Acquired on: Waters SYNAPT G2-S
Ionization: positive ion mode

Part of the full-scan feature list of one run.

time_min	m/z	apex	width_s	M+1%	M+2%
5.51	201.024	5.7e2	9	-	-
5.53	180.991	2.6e3	5	-	-
5.53	219.035	1.9e3	7	-	-
5.53	433.145	1.3e3	8	-	-
5.53	141.066	1.3e3	6	-	-
5.53	262.994	1.1e3	4	-	-
5.53	591.002	1.1e3	9	-	-
5.53	331.124	9.6e2	6	-	-
5.53	356.030	9.1e2	5	-	-
5.53	116.992	9.0e2	7	-	-
5.53	509.003	7.2e2	5	-	-
5.53	252.027	6.2e2	5	-	-
5.53	520.035	5.7e2	5	-	-
5.55	344.996	1.6e3	5	-	-
5.55	158.019	1.0e3	9	-	-
5.55	162.014	9.6e2	5	-	-
5.55	274.027	9.6e2	5	-	-
5.55	309.142	5.9e2	6	-	-
5.55	144.928	5.4e2	7	-	-
5.55	347.120	5.0e2	6	-	-
5.56	249.025	1.6e3	11	-	-
5.56	325.140	1.1e3	6	34	-
5.56	369.105	9.9e2	4	-	-
5.56	218.051	9.6e2	10	-	-
5.56	327.116	4.6e2	11	-	-
5.58	233.064	1.6e3	4	-	-
5.58	347.129	1.1e3	7	-	-
5.58	248.098	6.9e2	10	-	-
5.58	317.121	5.9e2	12	-	-
5.60	242.051	2.3e3	8	-	-
5.60	263.137	1.1e3	10	-	-
5.60	331.039	1.0e3	6	-	-
5.60	426.993	8.8e2	7	-	-
5.60	433.118	5.6e2	10	-	-
5.60	245.150	5.4e2	8	-	-
5.60	182.058	5.4e2	10	-	-
5.60	264.999	5.1e2	12	-	-
5.60	276.145	4.6e2	16	-	-
5.62	204.134	2.1e3	10	-	-
5.62	251.137	1.8e3	12	-	-
5.62	226.117	1.1e3	7	-	-
5.62	220.069	9.2e2	10	-	-
5.62	166.084	9.0e2	13	-	-
5.62	255.066	8.9e2	7	-	-
5.62	267.110	8.6e2	9	-	-
5.62	258.132	8.1e2	11	-	-
5.62	190.046	7.1e2	11	-	-
5.62	411.137	6.7e2	5	-	-
5.62	387.162	6.4e2	9	-	-
5.62	364.011	6.4e2	8	-	-
5.62	453.077	5.4e2	8	-	-
5.62	307.065	5.1e2	9	-	-
5.62	362.369	5.0e2	10	-	-
5.62	379.122	4.8e2	16	-	-
5.63	427.136	1.6e3	7	19	-
5.63	337.090	1.6e3	6	-	-
5.63	227.127	1.5e3	5	-	-
5.63	191.106	8.9e2	8	-	-
5.63	431.096	8.8e2	7	-	-
5.63	258.134	7.2e2	7	-	-
5.63	217.068	6.5e2	6	-	-
5.63	206.041	6.2e2	14	-	-
5.63	258.026	6.2e2	9	-	-
5.63	297.153	6.2e2	6	-	-
5.63	274.105	5.7e2	6	-	-
5.63	449.117	5.0e2	8	-	-
5.63	423.200	4.7e2	17	-	-
5.63	139.123	4.6e2	5	-	-
5.65	293.063	2.4e3	7	14	14
5.65	209.117	8.8e2	11	-	-
5.65	779.152	6.3e2	20	78	79
5.68	255.135	9.6e2	10	-	-
5.68	171.003	6.6e2	9	-	-
5.68	236.149	5.5e2	7	-	-
5.70	687.055	2.0e3	5	-	-
5.70	157.061	1.7e3	7	-	-
5.70	378.982	1.6e3	7	-	-
5.70	164.995	1.6e3	5	-	-
5.70	111.056	1.2e3	8	-	-
5.70	649.099	1.2e3	5	-	-
5.70	221.003	1.1e3	15	-	-
5.70	199.021	9.0e2	7	-	-
5.70	174.088	5.9e2	15	-	-
5.70	109.028	4.6e2	8	-	-
5.71	201.074	2.6e3	5	-	-
5.71	216.033	1.5e3	4	-	-
5.71	262.038	1.5e3	4	-	-
5.71	186.087	1.3e3	7	-	-
5.71	141.066	1.0e3	7	-	-
5.71	413.124	8.1e2	8	-	-
5.71	283.140	4.7e2	7	-	-
5.73	355.263	1.3e3	4	37	-
5.73	333.143	8.8e2	5	-	-
5.73	181.038	8.6e2	7	-	-
5.73	136.076	6.5e2	5	-	-
5.73	593.328	6.3e2	5	-	-
5.73	238.075	5.8e2	13	-	-
5.75	187.046	1.3e3	7	-	-
5.75	183.074	1.2e3	5	13	-
5.75	307.138	8.1e2	8	-	-
5.75	144.046	6.7e2	7	-	-
5.75	323.112	6.4e2	8	-	-
5.75	373.273	6.1e2	5	-	-
5.76	398.025	1.4e3	14	25	-
5.76	727.364	5.2e2	4	-	-
5.76	146.118	5.2e2	7	-	-
5.78	254.111	2.2e3	5	-	-
5.78	240.096	1.9e3	9	10	16
5.78	382.051	1.5e3	10	-	-
5.78	132.102	1.0e3	6	-	-
5.78	221.129	9.6e2	7	-	-
5.78	361.073	6.9e2	10	-	-
5.78	242.104	6.3e2	9	-	-
5.78	270.085	5.7e2	5	-	-
5.78	128.071	5.3e2	7	-	-
5.78	277.156	4.9e2	7	-	-
5.78	223.069	4.9e2	5	-	-
5.80	146.082	1.1e3	8	-	-
5.80	269.111	1.1e3	7	-	-
5.80	317.121	6.4e2	5	-	-
5.80	227.103	6.1e2	26	-	-
5.80	174.124	4.8e2	24	-	-
5.80	327.011	4.7e2	9	-	-
5.82	311.038	1.6e3	8	-	-
5.82	100.076	7.6e2	13	-	-
5.82	186.106	6.7e2	10	-	-
5.82	230.096	6.2e2	9	-	-
5.82	135.005	4.6e2	8	-	-
5.83	304.166	1.9e3	7	-	-
5.83	279.170	7.8e2	12	-	-
5.83	227.139	6.5e2	9	-	-
5.83	832.240	5.1e2	20	67	-
5.83	116.071	4.9e2	33	-	-
5.83	121.040	4.6e2	7	-	-
5.85	130.050	2.6e3	5	-	-
5.85	227.042	7.2e2	5	-	-
5.85	194.043	6.6e2	10	-	-
5.85	264.999	6.1e2	5	-	-
5.85	187.109	6.0e2	13	-	-
5.85	267.134	5.1e2	20	-	-
5.85	294.101	4.9e2	5	-	-
5.87	293.123	2.5e3	9	-	-
5.87	229.130	1.4e3	9	-	-
5.87	253.130	1.1e3	6	19	-
5.87	166.098	1.0e3	7	-	-
5.87	758.217	7.1e2	16	-	-
5.87	273.146	5.8e2	9	-	-
5.88	309.096	2.1e3	11	-	-
5.88	152.082	1.9e3	7	-	-
5.88	156.077	1.5e3	5	-	-
5.88	180.077	1.1e3	5	-	-
5.88	280.166	7.2e2	22	-	-
5.88	125.071	5.3e2	14	-	-
5.88	178.087	4.9e2	8	-	-
5.90	240.054	9.2e2	12	-	-
5.90	383.096	4.6e2	24	-	-
5.92	261.124	2.0e3	10	-	-
5.92	307.100	9.4e2	8	-	-
5.92	181.038	9.3e2	9	-	-
5.92	383.092	7.4e2	8	-	-
5.95	282.182	7.0e2	8	-	-
5.95	686.201	5.4e2	19	-	-
5.96	283.141	2.6e3	19	12	-
5.96	275.160	6.2e2	21	-	-
5.96	252.158	5.0e2	9	-	-
5.98	153.041	1.3e3	6	-	-
5.98	200.103	1.2e3	8	-	-
5.98	413.124	1.1e3	5	-	-
5.98	104.071	8.6e2	8	-	-
5.98	290.124	8.1e2	27	-	-
5.98	303.115	6.6e2	8	-	-
5.98	185.093	6.2e2	6	-	-
5.98	196.098	5.9e2	16	-	-
5.98	323.039	4.9e2	4	-	-
6.00	230.158	1.8e3	33	-	-
6.00	155.082	1.3e3	19	-	-
6.00	238.074	1.1e3	9	22	-
6.00	127.050	8.3e2	7	-	-
6.00	305.111	6.9e2	8	-	-
6.00	303.111	6.4e2	11	-	-
6.00	134.097	6.4e2	7	-	-
6.00	143.032	5.9e2	11	-	-
6.00	192.069	5.9e2	11	-	-
6.00	242.114	5.3e2	13	-	-
6.02	200.011	1.6e3	6	-	-
6.02	144.045	1.2e3	5	-	-
6.02	758.223	9.7e2	15	75	55
6.02	159.029	9.6e2	5	-	-
6.02	245.150	7.9e2	4	-	-
6.02	307.139	5.8e2	4	-	-
6.02	413.999	5.2e2	11	-	-
6.03	382.050	9.8e2	6	-	-
6.03	343.064	9.6e2	13	-	-
6.03	239.139	8.3e2	12	-	-
6.03	262.129	8.1e2	28	-	-
6.03	833.241	6.5e2	11	65	-
6.03	686.203	5.4e2	11	55	-
6.03	243.146	4.6e2	6	-	-
6.05	190.119	1.4e3	15	-	-
6.05	684.203	1.2e3	32	-	-
